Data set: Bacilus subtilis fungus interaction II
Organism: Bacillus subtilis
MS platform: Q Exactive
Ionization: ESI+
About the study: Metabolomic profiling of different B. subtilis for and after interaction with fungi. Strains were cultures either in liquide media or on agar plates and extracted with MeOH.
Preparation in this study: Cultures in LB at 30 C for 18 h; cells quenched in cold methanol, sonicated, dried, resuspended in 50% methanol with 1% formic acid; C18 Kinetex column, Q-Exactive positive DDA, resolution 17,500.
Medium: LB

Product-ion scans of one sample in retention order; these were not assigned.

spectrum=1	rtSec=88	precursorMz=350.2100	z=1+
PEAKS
86.0965[2%]
136.0759[11%]
138.0527[38%]
140.0683[3%]
154.0840[3%]
159.0762[2%]
164.0685[3%]
251.1362[2%]
253.1523[50%]
350.2057[100%]
END

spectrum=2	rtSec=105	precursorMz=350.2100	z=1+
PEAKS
84.0809[1%]
86.0966[2%]
110.0712[1%]
129.1022[1%]
138.0526[24%]
140.0682[5%]
154.0838[5%]
164.0684[2%]
185.0927[1%]
219.1109[3%]
237.1212[18%]
251.1365[6%]
253.1522[30%]
350.2057[100%]
END

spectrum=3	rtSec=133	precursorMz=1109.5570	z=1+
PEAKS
86.0966[11%]
98.0602[3%]
126.0549[5%]
167.1179[2%]
183.1495[5%]
195.1131[5%]
199.1078[5%]
211.1446[5%]
217.1187[49%]
229.1549[14%]
268.1654[2%]
296.1601[10%]
314.1707[100%]
391.2336[5%]
419.2302[6%]
427.2563[10%]
617.3299[9%]
635.3400[6%]
END

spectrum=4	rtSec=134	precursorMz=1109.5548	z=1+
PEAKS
86.0964[10%]
126.0550[2%]
183.1498[4%]
199.1087[2%]
211.1441[7%]
217.1186[39%]
229.1550[17%]
296.1606[8%]
314.1707[100%]
391.2357[5%]
419.2302[6%]
427.2553[13%]
617.3299[13%]
635.3384[8%]
END

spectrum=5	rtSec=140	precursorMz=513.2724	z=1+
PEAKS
86.0968[1%]
110.0714[2%]
126.0912[1%]
136.0754[1%]
138.0527[10%]
154.0837[1%]
158.0577[4%]
169.1338[3%]
170.1372[2%]
197.1285[2%]
198.1320[1%]
204.0633[3%]
217.1341[2%]
218.1376[2%]
229.1549[2%]
245.1284[1%]
246.1320[1%]
251.1351[3%]
257.1311[2%]
268.1655[1%]
269.1689[2%]
285.1238[1%]
303.1313[21%]
350.2059[1%]
400.1848[46%]
406.2178[1%]
485.2954[1%]
513.2691[100%]
END

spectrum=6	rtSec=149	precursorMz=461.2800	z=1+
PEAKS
86.0953[1%]
110.0698[4%]
138.0527[5%]
154.0840[5%]
169.1340[1%]
178.1339[1%]
183.1494[1%]
223.1557[3%]
233.1261[4%]
246.1218[1%]
251.1352[16%]
318.1797[1%]
318.2150[7%]
328.1995[1%]
346.1735[1%]
346.2111[2%]
348.1897[7%]
362.1968[1%]
364.1864[2%]
364.2216[33%]
433.2811[1%]
461.2758[100%]
END

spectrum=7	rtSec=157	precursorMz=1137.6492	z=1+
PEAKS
86.0965[4%]
102.0550[2%]
127.0867[4%]
155.0815[15%]
156.0852[3%]
186.1240[5%]
201.1236[4%]
256.1294[4%]
266.1497[2%]
284.1240[28%]
285.1274[9%]
336.1898[10%]
369.2141[4%]
370.2179[3%]
397.2085[6%]
398.2117[3%]
433.2425[26%]
580.3113[100%]
826.4378[3%]
924.4147[2%]
END

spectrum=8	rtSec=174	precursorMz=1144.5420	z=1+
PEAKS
138.9496[3%]
159.0510[15%]
225.0248[3%]
256.0671[3%]
347.2051[4%]
356.2413[2%]
359.2068[11%]
369.1875[32%]
381.1883[4%]
466.2015[5%]
484.2132[12%]
501.2497[6%]
523.2590[12%]
655.3216[3%]
802.3582[4%]
865.4540[10%]
1144.5442[100%]
END

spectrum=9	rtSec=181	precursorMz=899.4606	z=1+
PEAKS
91.9258[5%]
95.1022[4%]
110.0718[5%]
342.2730[5%]
347.2068[8%]
404.1564[39%]
503.2237[9%]
730.0978[5%]
842.0818[4%]
855.4337[97%]
899.4625[100%]
END

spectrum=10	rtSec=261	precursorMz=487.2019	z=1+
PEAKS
169.0170[5%]
187.0278[81%]
197.0112[4%]
205.0387[27%]
207.0697[26%]
210.0445[3%]
213.0444[15%]
225.0801[69%]
233.0843[4%]
243.0900[4%]
248.0962[4%]
251.0962[5%]
278.0767[3%]
280.8916[3%]
301.1103[42%]
319.0868[5%]
319.1217[80%]
327.1267[5%]
337.1322[19%]
345.1378[100%]
363.1490[29%]
397.1695[14%]
END

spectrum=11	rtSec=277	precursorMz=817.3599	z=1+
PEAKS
176.9933[9%]
195.0037[10%]
246.9977[6%]
266.1036[5%]
321.0350[18%]
423.8276[5%]
501.3030[100%]
510.4108[6%]
548.1186[5%]
663.3581[41%]
698.2455[6%]
719.5057[6%]
775.8334[5%]
817.3602[75%]
END

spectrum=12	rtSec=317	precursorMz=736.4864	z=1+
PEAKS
124.9377[12%]
150.0103[2%]
150.1211[2%]
167.9800[30%]
175.1803[2%]
176.9914[2%]
185.9906[12%]
226.0224[3%]
229.7502[2%]
275.0608[3%]
275.1383[2%]
315.2264[4%]
401.2048[16%]
410.4048[2%]
423.1898[3%]
429.2378[5%]
466.2301[9%]
494.2636[4%]
564.3082[3%]
605.4816[2%]
693.4446[3%]
736.4870[100%]
END

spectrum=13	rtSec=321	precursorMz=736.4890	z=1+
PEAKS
124.9374[14%]
167.9800[29%]
176.9924[3%]
185.9906[9%]
287.1950[3%]
296.8604[1%]
315.2268[3%]
401.2053[15%]
423.1906[7%]
429.2375[9%]
451.2214[4%]
466.2328[11%]
494.2606[3%]
520.1919[2%]
522.4838[2%]
693.4418[2%]
736.4879[100%]
END

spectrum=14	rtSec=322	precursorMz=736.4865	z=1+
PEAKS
124.9379[9%]
167.9799[33%]
176.9924[2%]
185.9903[9%]
221.0687[1%]
229.0251[2%]
259.0570[2%]
287.1961[2%]
315.2281[4%]
401.2083[17%]
423.1901[7%]
429.2397[4%]
466.2304[9%]
561.4937[2%]
610.3721[2%]
736.4874[100%]
END

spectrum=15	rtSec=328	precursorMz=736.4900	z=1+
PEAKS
123.1638[1%]
124.9377[10%]
142.9486[4%]
167.9799[30%]
176.9931[3%]
185.9903[9%]
226.0222[1%]
287.1974[2%]
315.2267[4%]
337.2802[1%]
401.2068[16%]
417.8424[1%]
423.1882[9%]
429.2375[7%]
451.2217[4%]
466.2309[8%]
494.2638[2%]
693.4509[4%]
736.4877[100%]
END

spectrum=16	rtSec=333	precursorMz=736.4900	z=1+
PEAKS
97.9493[1%]
124.9378[13%]
167.9799[35%]
176.9931[3%]
185.9907[8%]
226.0230[3%]
287.1955[4%]
315.2271[6%]
322.8943[1%]
332.8613[1%]
401.2072[16%]
423.1896[10%]
427.3766[1%]
429.2372[8%]
451.2199[2%]
466.2306[10%]
486.9950[1%]
494.2598[3%]
693.4460[2%]
736.4873[100%]
END

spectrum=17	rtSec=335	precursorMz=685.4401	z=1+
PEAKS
86.0966[31%]
89.9022[1%]
183.1131[1%]
185.1660[1%]
199.1809[22%]
201.1241[9%]
213.1604[1%]
227.1760[18%]
229.1189[8%]
245.1875[2%]
328.1864[7%]
342.2049[5%]
395.2648[2%]
413.2768[1%]
424.3403[1%]
441.2689[9%]
455.2877[2%]
685.4384[100%]
END

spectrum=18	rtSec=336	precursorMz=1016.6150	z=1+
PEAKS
270.0509[2%]
320.2322[9%]
365.2548[5%]
366.2360[2%]
391.2682[17%]
463.2522[5%]
481.2657[11%]
524.8486[2%]
544.3755[2%]
594.3502[4%]
693.4143[5%]
786.4675[8%]
1002.5427[2%]
1016.6277[100%]
END

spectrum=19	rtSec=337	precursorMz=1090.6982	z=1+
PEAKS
82.0887[1%]
113.0689[2%]
140.1247[1%]
164.0692[1%]
231.8656[1%]
278.1848[2%]
281.1833[14%]
320.2309[17%]
365.2520[10%]
375.2752[2%]
391.2693[55%]
463.2535[17%]
491.2836[2%]
689.4821[6%]
721.4487[28%]
760.5247[8%]
832.5004[13%]
1001.0317[2%]
1090.6997[100%]
END

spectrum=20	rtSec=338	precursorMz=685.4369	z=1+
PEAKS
77.0567[3%]
86.0966[55%]
185.1641[3%]
199.1809[36%]
201.1240[14%]
215.8469[3%]
227.1766[24%]
229.1198[3%]
280.2165[2%]
328.1873[5%]
342.2043[5%]
685.4382[100%]
END

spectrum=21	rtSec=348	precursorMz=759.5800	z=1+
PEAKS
83.0614[2%]
120.0717[2%]
184.0739[3%]
232.7328[3%]
356.9552[2%]
423.1978[3%]
437.2834[3%]
462.8818[3%]
535.3237[12%]
647.4500[18%]
660.6972[3%]
708.9557[3%]
718.7984[3%]
759.5757[100%]
END

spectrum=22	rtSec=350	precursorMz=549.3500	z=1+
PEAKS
91.0541[4%]
93.0699[4%]
93.9470[4%]
109.0649[4%]
137.0599[39%]
145.9767[4%]
147.0442[7%]
150.0866[4%]
165.0550[45%]
183.0654[100%]
225.0761[9%]
295.1889[4%]
317.1725[9%]
330.8880[4%]
376.1868[31%]
377.1956[17%]
437.2137[17%]
447.3468[4%]
489.3194[57%]
545.4050[4%]
END

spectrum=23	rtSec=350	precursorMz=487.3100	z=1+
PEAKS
263.0469[36%]
319.1095[56%]
375.1728[100%]
431.2362[16%]
END

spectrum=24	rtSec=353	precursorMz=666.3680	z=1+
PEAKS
147.1167[4%]
159.0818[4%]
215.1454[3%]
223.0532[12%]
241.0614[3%]
271.2060[9%]
279.1143[10%]
321.0290[2%]
330.9836[2%]
335.1767[8%]
433.1540[9%]
453.1230[9%]
509.1864[24%]
565.2455[14%]
566.8934[3%]
621.3118[100%]
END

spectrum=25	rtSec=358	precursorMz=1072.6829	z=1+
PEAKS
138.0736[6%]
152.8502[5%]
223.0211[6%]
232.1717[6%]
253.8115[6%]
276.7100[6%]
309.0149[7%]
320.2334[13%]
365.2528[11%]
391.2687[24%]
481.2650[13%]
594.3465[8%]
740.8643[7%]
1072.6825[100%]
END

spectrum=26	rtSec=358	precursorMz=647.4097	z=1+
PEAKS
81.0702[11%]
235.1328[16%]
242.1770[7%]
263.1281[8%]
281.1378[10%]
647.4094[100%]
END

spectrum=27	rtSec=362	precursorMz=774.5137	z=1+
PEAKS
100.8933[1%]
127.1465[1%]
195.0029[8%]
242.1546[8%]
243.1377[2%]
258.9698[1%]
260.1649[9%]
270.1497[8%]
288.1597[11%]
298.1440[2%]
306.1697[6%]
316.1560[5%]
334.1635[11%]
352.1768[5%]
486.2834[1%]
542.3461[6%]
602.3672[6%]
619.7293[1%]
654.4775[4%]
714.4904[16%]
774.5134[100%]
END

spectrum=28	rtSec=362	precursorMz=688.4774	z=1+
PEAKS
107.9956[1%]
113.0231[1%]
139.1592[1%]
188.1445[1%]
207.1378[1%]
216.1390[5%]
217.1232[2%]
234.1490[4%]
244.1332[9%]
249.1098[3%]
262.1439[5%]
272.1277[1%]
280.1544[1%]
290.1389[6%]
305.1727[1%]
308.1487[9%]
340.1978[1%]
348.1427[1%]
404.2029[6%]
460.2667[1%]
464.2266[1%]
516.3307[11%]
540.4554[1%]
544.8730[1%]
572.3907[3%]
576.3522[5%]
628.4553[15%]
688.4766[100%]
END

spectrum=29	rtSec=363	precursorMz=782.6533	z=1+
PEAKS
84.0855[4%]
163.0755[29%]
181.0499[52%]
207.0654[9%]
209.0813[25%]
235.0600[17%]
253.0710[100%]
271.0808[13%]
571.2892[6%]
729.1078[6%]
END

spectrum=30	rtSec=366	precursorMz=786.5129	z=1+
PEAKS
105.1014[2%]
254.1551[14%]
272.1656[4%]
273.1485[3%]
282.1472[15%]
300.1602[16%]
310.1430[3%]
311.6718[2%]
318.1711[9%]
328.1547[3%]
346.1646[14%]
442.2197[3%]
480.7782[2%]
554.3395[3%]
556.2809[2%]
614.3698[3%]
670.4336[2%]
726.4901[15%]
786.5143[100%]
END

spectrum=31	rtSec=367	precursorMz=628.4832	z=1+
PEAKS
104.1399[2%]
105.0704[10%]
161.0598[13%]
179.0707[11%]
189.0548[5%]
197.0813[3%]
207.0655[23%]
225.0760[100%]
225.0979[4%]
276.1584[3%]
281.1382[9%]
299.1494[10%]
304.1554[4%]
322.1655[25%]
434.2899[5%]
546.6370[2%]
END

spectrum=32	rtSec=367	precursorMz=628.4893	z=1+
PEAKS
161.0598[10%]
165.8331[5%]
179.0705[11%]
189.0536[6%]
192.0665[9%]
207.0653[26%]
225.0761[100%]
256.0871[5%]
276.1597[9%]
281.1381[9%]
299.1474[7%]
304.1541[19%]
322.1650[58%]
433.1241[5%]
434.2865[6%]
466.2428[5%]
END

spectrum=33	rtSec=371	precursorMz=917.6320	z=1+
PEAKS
76.0128[7%]
168.0345[6%]
241.0867[10%]
245.0808[7%]
259.0972[11%]
287.0908[27%]
333.0983[14%]
338.1543[7%]
511.0077[6%]
825.5262[6%]
846.4157[7%]
857.6041[24%]
886.7031[7%]
917.6345[100%]
END

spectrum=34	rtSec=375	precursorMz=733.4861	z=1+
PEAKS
195.0022[7%]
208.9245[7%]
222.9397[6%]
363.8206[6%]
458.8280[6%]
525.8339[7%]
561.3381[11%]
673.4625[23%]
733.4885[100%]
END

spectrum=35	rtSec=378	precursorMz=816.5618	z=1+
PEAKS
272.1667[4%]
283.1174[3%]
293.1726[31%]
362.1601[7%]
512.8207[3%]
537.5191[3%]
644.4142[4%]
756.5353[15%]
760.8464[3%]
816.5609[100%]
END

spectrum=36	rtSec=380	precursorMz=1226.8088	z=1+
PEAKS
163.0391[10%]
203.1067[16%]
219.1015[20%]
219.1746[10%]
259.1692[100%]
END

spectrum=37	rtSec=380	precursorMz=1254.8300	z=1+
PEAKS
163.0391[24%]
203.1070[21%]
219.1019[42%]
219.1742[23%]
222.1357[5%]
241.8412[4%]
259.1687[100%]
323.1592[52%]
324.1638[19%]
448.9871[5%]
752.0024[4%]
879.7820[5%]
914.2610[5%]
966.2052[5%]
END

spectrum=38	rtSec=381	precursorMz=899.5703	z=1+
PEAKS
77.1005[3%]
85.0286[12%]
106.0674[3%]
127.0386[3%]
135.9324[3%]
145.8864[3%]
242.7681[3%]
378.7022[4%]
405.1362[3%]
555.7473[3%]
645.3481[28%]
657.3479[5%]
899.5697[100%]
END

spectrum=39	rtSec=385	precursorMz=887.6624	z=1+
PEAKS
85.0286[34%]
178.9889[6%]
251.2324[7%]
347.0938[8%]
352.9241[6%]
645.3465[100%]
663.4062[11%]
775.5316[28%]
END

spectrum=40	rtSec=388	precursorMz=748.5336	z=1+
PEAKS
79.1063[5%]
80.0023[4%]
81.8688[4%]
89.0863[4%]
98.0598[5%]
98.8896[5%]
132.9982[6%]
200.0906[7%]
228.0871[11%]
310.7018[5%]
349.0142[5%]
688.5106[32%]
748.5331[100%]
END

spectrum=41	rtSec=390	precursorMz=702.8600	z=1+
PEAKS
90.8735[2%]
90.9768[24%]
158.9645[34%]
161.8100[3%]
226.9518[100%]
229.9809[3%]
256.1234[3%]
294.9373[5%]
362.9260[16%]
376.1607[3%]
409.7644[3%]
430.9163[4%]
552.3526[3%]
627.8283[3%]
646.6877[3%]
END

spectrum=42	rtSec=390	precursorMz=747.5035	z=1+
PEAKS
105.0701[1%]
121.0652[1%]
159.0811[2%]
161.0963[2%]
177.0909[4%]
187.0754[8%]
189.0917[7%]
195.0032[1%]
205.0862[29%]
207.1022[2%]
223.0969[7%]
233.0809[10%]
251.0913[44%]
269.1018[10%]
291.0838[2%]
295.9278[1%]
317.1711[1%]
351.1051[1%]
463.2302[4%]
472.7587[1%]
536.4734[1%]
575.3582[6%]
635.3784[4%]
687.4808[9%]
747.5018[100%]
END

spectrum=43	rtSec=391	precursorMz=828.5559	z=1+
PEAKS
242.1541[38%]
270.1468[49%]
288.1596[36%]
316.1538[38%]
334.1635[33%]
352.1761[54%]
418.9301[28%]
770.5511[100%]
END

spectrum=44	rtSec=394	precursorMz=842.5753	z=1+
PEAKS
91.0464[3%]
253.0520[4%]
254.1554[16%]
272.1640[8%]
273.1484[5%]
282.1500[19%]
300.1598[21%]
318.1714[15%]
328.1564[6%]
346.1667[8%]
386.1581[4%]
535.8198[4%]
583.3362[4%]
670.4399[5%]
782.5483[6%]
842.5754[100%]
END

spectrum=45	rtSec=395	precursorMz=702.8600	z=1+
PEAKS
90.9767[42%]
110.1051[2%]
158.9642[58%]
226.9517[100%]
294.9379[3%]
362.9261[17%]
536.0419[2%]
END

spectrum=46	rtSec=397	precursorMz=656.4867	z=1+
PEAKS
157.0302[1%]
250.0843[1%]
260.2961[1%]
305.1725[1%]
320.1110[3%]
388.2476[1%]
432.2370[12%]
544.3632[21%]
656.4869[100%]
END

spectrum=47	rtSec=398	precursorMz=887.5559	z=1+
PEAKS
85.0282[8%]
109.0707[2%]
127.0387[4%]
245.0902[2%]
245.1163[2%]
347.0927[2%]
405.1348[3%]
444.8275[2%]
504.6050[2%]
631.3220[11%]
639.4471[2%]
645.3426[22%]
659.3572[7%]
772.2254[2%]
775.5222[4%]
887.5566[100%]
END

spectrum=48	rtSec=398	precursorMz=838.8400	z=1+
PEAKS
90.9768[32%]
101.1178[2%]
147.9902[3%]
158.9641[47%]
226.9516[100%]
294.9393[4%]
307.0547[3%]
317.7185[3%]
345.9551[3%]
362.9261[24%]
407.0401[3%]
430.9115[19%]
469.7635[3%]
647.6215[3%]
663.0053[3%]
679.5337[3%]
END

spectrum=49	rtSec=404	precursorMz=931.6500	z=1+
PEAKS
82.9497[4%]
107.9554[4%]
208.0270[5%]
213.0914[7%]
231.1016[7%]
241.0851[8%]
246.7377[4%]
259.0972[23%]
277.1058[7%]
287.0914[11%]
295.1181[6%]
305.1009[23%]
323.1127[25%]
597.5899[5%]
871.6280[8%]
931.6500[100%]
END

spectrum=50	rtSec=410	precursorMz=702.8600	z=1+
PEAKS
90.9767[40%]
149.0660[2%]
158.9642[52%]
179.0744[2%]
186.0500[2%]
218.8879[2%]
226.9519[100%]
231.8914[2%]
276.7597[2%]
294.9376[4%]
362.9271[20%]
END

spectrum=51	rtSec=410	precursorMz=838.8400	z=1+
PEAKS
80.1083[3%]
90.9768[27%]
115.0701[4%]
155.9678[3%]
158.9647[41%]
226.9519[100%]
245.0065[4%]
362.9284[28%]
430.9132[23%]
494.1541[4%]
503.0699[3%]
541.5340[3%]
646.6053[3%]
739.0245[4%]
END
